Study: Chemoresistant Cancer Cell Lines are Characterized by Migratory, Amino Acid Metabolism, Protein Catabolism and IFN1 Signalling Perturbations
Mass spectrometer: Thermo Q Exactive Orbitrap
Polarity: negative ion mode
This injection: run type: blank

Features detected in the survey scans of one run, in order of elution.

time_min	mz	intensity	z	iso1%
28.79	256.8628	1.3e5	-	-
28.79	162.8932	1.0e5	-	-
28.79	356.7311	9.6e4	-	-
28.80	185.8815	4.6e5	-	-
28.80	398.6541	3.7e5	-	-
28.80	123.9288	3.4e5	-	-
28.82	267.7983	3.8e5	-	-
28.82	215.8610	3.0e5	-	-
28.82	294.7305	1.7e5	-	-
28.82	237.8567	1.3e5	-	-
28.83	169.8731	5.6e5	-	-
28.83	287.7622	4.6e5	-	-
28.83	214.8590	4.6e5	-	-
28.83	187.8430	2.9e5	-	-
28.83	204.8475	2.9e5	-	-
28.83	203.8662	2.0e5	-	-
28.83	97.9496	1.9e5	-	-
28.83	228.8389	1.5e5	-	-
28.83	225.1721	1.3e5	-	-
28.83	287.7973	1.2e5	-	-
28.85	95.9514	3.0e5	-	-
28.85	205.8644	2.2e5	-	-
28.86	404.6481	3.1e5	-	-
28.86	269.2481	1.8e5	-	-
28.86	233.1540	1.0e5	-	-
28.88	544.5042	2.7e5	-	-
28.88	508.5615	2.1e5	-	-
28.88	337.7680	1.8e5	-	-
28.89	510.5604	1.2e5	-	-
28.89	451.8750	1.1e5	-	-
28.91	205.8684	2.2e5	-	-
28.91	177.8580	1.9e5	-	-
28.91	225.1490	1.5e5	-	-
28.91	186.8309	1.1e5	-	-
28.92	170.8631	2.9e5	-	-
28.92	203.8700	2.3e5	-	-
28.92	203.8025	2.2e5	-	-
28.92	299.7634	1.5e5	-	-
28.92	232.7634	1.2e5	-	-
28.92	385.2341	1.0e5	-	-
28.92	360.7118	1.0e5	-	-
28.94	105.9305	1.7e5	-	-
28.94	741.5025	1.4e5	-	-
28.94	213.1858	1.1e5	-	-
28.94	254.8644	1.1e5	-	-
28.94	554.5501	1.0e5	-	-
28.95	340.7285	5.8e5	-	-
28.95	339.7488	1.0e5	-	-
28.97	336.7325	5.1e5	-	-
28.97	121.9495	2.6e5	-	-
28.97	506.5631	2.2e5	-	-
28.97	280.7806	1.1e5	-	-
28.98	320.7197	4.7e5	-	-
28.98	386.6972	1.3e5	-	-
28.98	220.8566	1.0e5	-	-
29.00	285.7643	7.2e5	-	-
29.00	402.6500	6.0e5	-	-
29.00	188.8289	1.6e5	-	-
29.00	334.7710	1.0e5	-	-
29.01	265.8003	3.0e5	-	-
29.01	279.8343	1.4e5	-	-
29.01	162.8932	9.6e4	-	-
29.03	185.8409	3.7e5	-	-
29.03	552.5522	2.4e5	-	-
29.03	546.5023	2.2e5	-	-
29.03	269.7965	1.8e5	-	-
29.03	96.9465	1.6e5	-	-
29.03	463.6285	1.3e5	-	-
29.05	236.1051	1.1e5	-	-
29.05	141.8946	9.6e4	-	-
29.06	402.7038	1.4e5	-	-
29.06	324.7165	1.3e5	-	-
29.08	319.7853	7.0e5	-	-
29.08	185.8853	5.0e5	-	-
29.08	139.9174	2.5e5	-	-
29.08	105.9319	1.7e5	-	-
29.08	116.0715	1.4e5	-	-
29.08	204.8294	1.1e5	-	-
29.08	692.4085	1.1e5	-	-
29.08	107.9374	1.0e5	-	-
29.08	173.8694	1.0e5	-	-
29.09	283.7662	4.7e5	-	-
29.09	262.7944	2.1e5	-	-
29.09	98.9390	1.1e5	-	-
29.09	235.1210	1.0e5	-	-
29.11	186.8649	2.2e5	-	-
29.11	388.7285	1.2e5	-	-
29.11	177.8578	9.5e4	-	-
29.12	188.8698	7.3e5	-	-
29.12	184.8601	2.3e5	-	-
29.12	200.1735	1.2e5	-	-
29.12	96.9242	1.2e5	-	-
29.12	231.8290	1.0e5	-	-
29.14	187.8801	4.1e5	-	-
29.14	187.8953	3.3e5	-	-
29.14	150.9207	2.8e5	-	-
29.14	185.8323	2.0e5	-	-
29.14	262.8482	1.4e5	-	-
29.14	353.1997	1.3e5	-	-
29.14	554.5513	1.1e5	-	-
29.15	322.7178	3.4e5	-	-
29.15	233.8268	1.9e5	-	-
29.15	121.0405	1.6e5	-	-
29.15	190.0042	1.1e5	-	-
29.17	203.8598	2.4e5	-	-
29.17	260.8498	1.6e5	-	-
29.17	548.5549	1.3e5	-	-
29.17	280.7808	1.2e5	-	-
29.17	101.0604	1.0e5	-	-
29.18	185.8506	4.6e5	-	-
29.18	187.8486	4.4e5	-	-
29.18	213.8630	3.0e5	-	-
29.18	381.2027	1.7e5	-	-
29.18	225.1720	1.3e5	-	-
29.20	374.6968	4.4e5	-	-
29.20	98.9666	1.2e5	-	-
29.20	334.7705	1.2e5	-	-
29.21	400.6519	6.9e5	-	-
29.21	168.8649	3.4e5	-	-
29.21	463.6286	1.4e5	-	-
29.23	186.8716	8.1e5	-	-
29.23	323.7818	4.1e5	-	-
29.24	205.8646	3.4e5	-	-
29.24	185.8953	2.8e5	-	-
29.24	185.8454	2.8e5	-	-
29.24	203.8660	2.6e5	-	-
29.24	187.8939	2.6e5	-	-
29.24	187.8429	2.4e5	-	-
29.24	107.9374	1.2e5	-	-
29.26	372.6986	2.5e5	-	-
29.26	692.4055	9.1e4	-	-
29.27	185.8814	4.7e5	-	-
29.30	466.6240	1.9e5	-	-
29.30	360.7116	1.2e5	-	-
29.30	96.9418	1.1e5	-	-
29.32	115.0399	1.2e5	-	-
29.32	173.8695	1.2e5	-	-
29.34	468.6220	2.0e5	-	-
29.34	152.9188	1.4e5	-	-
29.34	186.8309	1.2e5	-	-
29.35	550.5535	2.1e5	-	-
29.37	464.5721	1.4e5	-	-
29.38	203.8705	2.8e5	-	-
29.38	278.7841	1.3e5	-	-
29.38	353.1998	1.2e5	-	-
29.40	178.8578	1.6e5	-	-
29.41	185.8815	3.9e5	-	-
29.41	205.8690	2.5e5	-	-
29.41	185.9001	2.5e5	-	-
29.41	187.8986	2.1e5	-	-
29.41	289.7603	1.7e5	-	-
29.41	280.7804	1.4e5	-	-
29.41	200.1736	1.3e5	-	-
29.43	185.8904	2.7e5	-	-
29.43	279.8001	1.6e5	-	-
29.43	324.7164	1.2e5	-	-
29.44	104.9517	1.2e5	-	-
29.46	185.8453	2.9e5	-	-
29.46	302.7959	1.8e5	-	-
29.47	203.8082	2.6e5	-	-
29.49	275.8378	7.3e5	-	-
29.49	376.6950	4.3e5	-	-
29.49	221.1541	1.7e5	-	-
29.49	116.0715	1.7e5	-	-
29.49	453.3337	1.3e5	-	-
29.50	187.8385	4.0e5	-	-
29.50	205.8000	3.4e5	-	-
29.50	185.8407	3.3e5	-	-
29.50	203.8026	2.9e5	-	-
29.50	139.8967	1.4e5	-	-
29.50	115.0763	1.3e5	-	-
29.50	467.6261	1.2e5	-	-
29.50	360.7121	1.1e5	-	-
29.52	679.5022	1.1e5	-	-
29.53	269.2481	1.1e5	-	-
29.55	378.6929	2.0e5	-	-
29.55	129.0554	1.5e5	-	-
29.55	225.1490	1.4e5	-	-
29.55	218.8278	1.4e5	-	-
29.55	319.7684	1.2e5	-	-
29.56	280.7803	1.4e5	-	-
29.56	337.7686	1.2e5	-	-
29.56	175.8597	1.1e5	-	-
29.59	189.8369	2.3e5	-	-
29.59	232.8252	2.2e5	-	-
29.59	542.5057	2.1e5	-	-
29.59	321.6958	1.3e5	-	-
29.59	186.8804	1.1e5	-	-
29.61	549.2708	1.9e5	-	-
29.61	123.9063	1.4e5	-	-
29.61	550.5536	1.4e5	-	-
29.61	121.0292	1.4e5	-	-
29.61	298.1895	1.0e5	-	-
29.62	248.8191	7.5e5	-	-
29.62	185.8814	4.2e5	-	-
29.62	190.8679	2.0e5	-	-
29.62	221.8113	1.3e5	-	-
29.62	186.8309	1.1e5	-	-
29.64	185.9000	2.9e5	-	-
29.64	203.8597	2.1e5	-	-
29.64	294.7096	1.6e5	-	-
29.64	485.5900	1.2e5	-	-
29.65	221.8618	1.7e5	-	-
29.65	132.9291	1.4e5	-	-
29.67	463.6290	2.0e5	-	-
29.67	143.0347	1.8e5	-	-
29.67	186.8579	1.5e5	-	-
29.67	173.8695	1.0e5	-	-
29.67	92.0672	9.9e4	-	-
29.69	228.8386	2.8e5	-	-
29.69	98.9302	1.7e5	-	-
29.70	203.8082	3.2e5	-	-
29.70	279.8343	1.9e5	-	-
29.72	252.8149	4.2e5	-	-
29.72	481.5950	1.5e5	-	-
29.72	141.9150	1.4e5	-	-
29.72	319.7597	1.2e5	-	-
29.72	233.8265	1.2e5	-	-
29.72	116.0715	1.1e5	-	-
29.72	202.8501	1.0e5	-	-
29.73	91.0219	1.1e5	-	-
29.73	177.8578	1.0e5	-	-
29.76	185.9006	1.9e5	-	-
29.76	260.8498	1.7e5	-	-
29.76	337.7684	1.3e5	-	-
29.76	115.0761	1.3e5	-	-
29.78	188.9035	4.1e5	-	-
29.78	226.8403	3.7e5	-	-
29.78	262.7945	1.5e5	-	-
29.78	552.5534	1.4e5	-	-
29.78	107.9375	1.4e5	-	-
29.79	186.8308	1.3e5	-	-
29.79	95.9514	1.2e5	-	-
29.81	504.5647	1.2e5	-	-
29.82	245.9862	1.4e5	-	-
29.84	187.8939	2.1e5	-	-
29.84	371.9431	1.5e5	-	-
29.84	92.0673	1.2e5	-	-
29.84	360.7111	1.1e5	-	-
29.85	262.8483	1.6e5	-	-
29.85	294.1791	1.5e5	-	-
29.87	305.7897	1.7e5	-	-
29.87	225.1720	1.5e5	-	-
29.87	139.9173	1.5e5	-	-
29.87	200.1735	9.5e4	-	-
29.88	230.8276	3.8e5	-	-
29.88	309.1734	1.4e5	-	-
29.88	353.1995	1.3e5	-	-
29.88	323.6932	1.0e5	-	-
29.90	320.7615	1.4e5	-	-
29.91	205.8579	3.5e5	-	-
29.91	203.8596	2.7e5	-	-
29.91	185.8903	2.3e5	-	-
29.91	187.8888	2.2e5	-	-
29.91	334.7710	1.2e5	-	-
29.94	506.5628	1.8e5	-	-
29.94	98.9370	1.7e5	-	-
29.94	385.2335	1.5e5	-	-
29.94	220.1461	1.3e5	-	-
29.96	277.8361	6.8e5	-	-
29.96	205.8057	2.9e5	-	-
29.96	279.7999	1.7e5	-	-
29.96	288.1564	1.7e5	-	-
29.96	107.9376	1.4e5	-	-
29.96	221.1541	1.4e5	-	-
29.96	232.7636	1.2e5	-	-
29.97	188.8289	2.0e5	-	-
29.97	369.9442	1.7e5	-	-
29.97	271.8647	1.4e5	-	-
29.97	278.7844	1.1e5	-	-
29.99	233.8267	1.4e5	-	-
30.01	187.8386	3.6e5	-	-
30.01	185.8407	2.8e5	-	-
30.01	203.8027	2.7e5	-	-
30.01	294.7101	2.6e5	-	-
30.01	105.9312	1.9e5	-	-
30.01	207.8670	1.6e5	-	-
30.01	114.9318	1.6e5	-	-
30.01	374.7316	1.4e5	-	-
30.01	296.7070	1.3e5	-	-
30.04	154.0871	1.6e5	-	-
30.04	388.6953	1.4e5	-	-
30.05	203.8141	4.8e5	-	-
30.05	376.7297	1.3e5	-	-
30.07	185.8506	3.2e5	-	-
30.07	292.7328	2.9e5	-	-
30.07	339.7493	1.9e5	-	-
30.07	741.5024	1.9e5	-	-
30.07	402.7037	1.7e5	-	-
30.08	269.8671	1.9e5	-	-
30.08	231.8290	1.2e5	-	-
30.10	334.7713	1.3e5	-	-
30.10	254.8647	1.2e5	-	-
30.11	94.9804	5.5e5	-	-
30.11	203.8598	2.0e5	-	-
30.11	200.1735	1.2e5	-	-
30.11	170.9966	1.1e5	-	-
30.13	98.9386	1.5e5	-	-
30.13	320.7614	1.4e5	-	-
30.13	394.7226	1.3e5	-	-
30.14	315.7732	2.4e5	-	-
30.14	381.2033	2.2e5	-	-
30.14	260.8497	1.5e5	-	-
30.16	177.0918	2.2e5	-	-
30.16	281.2487	1.2e5	-	-
30.17	176.8599	1.5e5	-	-
30.17	132.9291	1.3e5	-	-
30.19	292.0106	1.8e5	-	-
30.19	360.7112	1.6e5	-	-
30.19	481.6575	1.3e5	-	-
30.20	485.5913	1.8e5	-	-
30.20	139.9175	1.3e5	-	-
30.20	294.8203	1.1e5	-	-
30.22	245.9868	1.2e5	-	-
30.22	211.1338	1.2e5	-	-
30.22	180.9342	1.1e5	-	-
30.23	317.7711	2.5e5	-	-
30.23	288.1563	1.5e5	-	-
30.25	205.8646	2.0e5	-	-
30.25	116.0714	1.4e5	-	-
30.25	271.8654	1.1e5	-	-
30.26	205.8162	4.9e5	-	-
30.26	203.8187	4.1e5	-	-
30.26	465.6280	2.6e5	-	-
30.26	466.6242	1.6e5	-	-
30.26	378.6923	1.5e5	-	-
30.26	115.0762	1.4e5	-	-
30.26	221.0819	1.1e5	-	-
30.28	475.6304	2.0e5	-	-
30.28	454.6636	1.8e5	-	-
30.28	186.8309	1.4e5	-	-
30.28	182.9158	1.1e5	-	-
30.31	205.8000	3.0e5	-	-
30.31	205.8579	2.5e5	-	-
30.31	404.6476	1.5e5	-	-
30.31	334.7709	1.4e5	-	-
30.32	189.8369	1.4e5	-	-
30.32	267.7982	1.2e5	-	-
30.32	106.9392	1.2e5	-	-
30.32	229.7905	1.2e5	-	-
30.34	203.8689	4.4e5	-	-
30.34	205.8678	4.1e5	-	-
30.34	105.9319	2.0e5	-	-
30.34	309.1732	1.8e5	-	-
30.34	385.2336	1.4e5	-	-
30.34	225.1721	1.3e5	-	-
30.35	187.8801	2.9e5	-	-
30.35	176.8599	1.4e5	-	-
30.37	292.8009	2.6e5	-	-
30.37	121.0405	1.4e5	-	-
30.37	298.7785	1.3e5	-	-
30.38	185.8950	1.5e5	-	-
30.38	552.5574	1.5e5	-	-
30.38	294.8188	1.4e5	-	-
30.38	187.8940	1.4e5	-	-
30.43	132.9291	1.3e5	-	-
30.43	278.7843	1.1e5	-	-
30.44	105.9309	1.7e5	-	-
30.46	506.5619	1.3e5	-	-
30.48	220.1465	1.7e5	-	-
30.48	98.9300	1.5e5	-	-
30.48	139.0068	1.5e5	-	-
30.48	313.7336	1.3e5	-	-
30.48	477.6277	1.2e5	-	-
30.49	98.9666	2.1e5	-	-
30.49	187.8388	2.1e5	-	-
30.49	232.7634	1.9e5	-	-
30.49	408.6986	1.4e5	-	-
30.51	123.8966	1.5e5	-	-
30.52	466.6245	1.7e5	-	-
30.54	185.8904	2.1e5	-	-
30.54	170.9965	1.2e5	-	-
30.54	106.9391	1.2e5	-	-
30.55	205.8578	2.4e5	-	-
30.55	139.9173	1.5e5	-	-
30.57	245.9864	1.1e5	-	-
30.57	200.1732	9.0e4	-	-
30.58	406.7009	2.5e5	-	-
30.58	468.6232	1.2e5	-	-
30.60	205.8056	3.3e5	-	-
30.60	326.7684	2.6e5	-	-
30.60	187.8433	1.3e5	-	-
30.61	402.7035	1.7e5	-	-
30.63	479.6591	1.7e5	-	-
30.63	490.5953	1.7e5	-	-
30.64	288.1564	1.9e5	-	-
30.64	105.9315	1.7e5	-	-
30.64	394.7226	1.6e5	-	-
30.64	187.8887	1.3e5	-	-
30.66	205.7944	1.9e5	-	-
30.67	205.8657	4.7e5	-	-
30.67	203.8082	2.6e5	-	-
30.67	185.8956	2.4e5	-	-
30.67	294.7197	2.2e5	-	-
30.67	187.8940	1.9e5	-	-
30.67	185.8456	1.7e5	-	-
30.67	294.6995	1.5e5	-	-
30.67	221.7889	1.4e5	-	-
30.67	292.8211	1.4e5	-	-
30.67	207.8629	1.4e5	-	-
